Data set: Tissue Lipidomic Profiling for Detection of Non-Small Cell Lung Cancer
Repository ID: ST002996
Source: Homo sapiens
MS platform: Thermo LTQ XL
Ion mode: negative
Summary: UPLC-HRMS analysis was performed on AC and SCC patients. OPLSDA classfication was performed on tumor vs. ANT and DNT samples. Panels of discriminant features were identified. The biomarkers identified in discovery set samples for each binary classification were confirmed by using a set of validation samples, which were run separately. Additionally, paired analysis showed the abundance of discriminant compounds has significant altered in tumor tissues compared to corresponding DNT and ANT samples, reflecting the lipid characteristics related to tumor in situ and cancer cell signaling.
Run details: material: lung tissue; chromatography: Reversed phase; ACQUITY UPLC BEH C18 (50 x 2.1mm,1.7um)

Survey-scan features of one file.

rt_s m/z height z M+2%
621 862.6067 4.4e4 - -
621 699.4946 3.9e4 - -
621 880.6051 3.3e4 - -
623 121.0027 4.2e5 - -
623 249.9773 2.3e5 - -
623 235.9251 1.3e5 - -
623 136.8615 9.3e4 - -
623 866.6286 8.3e4 1 -
623 731.5662 7.7e4 - -
623 883.6796 5.0e4 - -
623 313.2378 4.2e4 - -
623 786.5634 4.0e4 - -
623 180.9720 3.7e4 - -
623 145.0141 3.3e4 - -
624 650.4969 6.2e4 - -
624 715.5125 3.4e4 - -
625 881.6740 2.0e5 - -
625 144.0188 6.7e4 - -
625 767.5747 4.2e4 - -
625 186.1122 3.9e4 - -
625 126.0180 3.6e4 - -
625 230.0309 3.4e4 - -
625 599.5003 3.3e4 - -
625 215.9927 3.3e4 - -
625 109.9979 3.3e4 - -
625 707.5839 3.1e4 - -
626 738.5063 4.3e4 - -
626 819.5934 3.6e4 - -
626 142.0494 3.2e4 - -
626 145.0855 2.9e4 - -
627 130.0395 5.5e4 - -
627 338.1967 4.7e4 - -
627 863.6090 3.0e4 - -
627 295.2271 3.0e4 - -
627 861.6303 3.0e4 - -
629 788.6205 5.8e4 - -
629 116.9269 4.6e4 - -
629 681.5610 4.3e4 - -
629 850.5951 2.8e4 - -
630 133.9980 5.7e5 - -
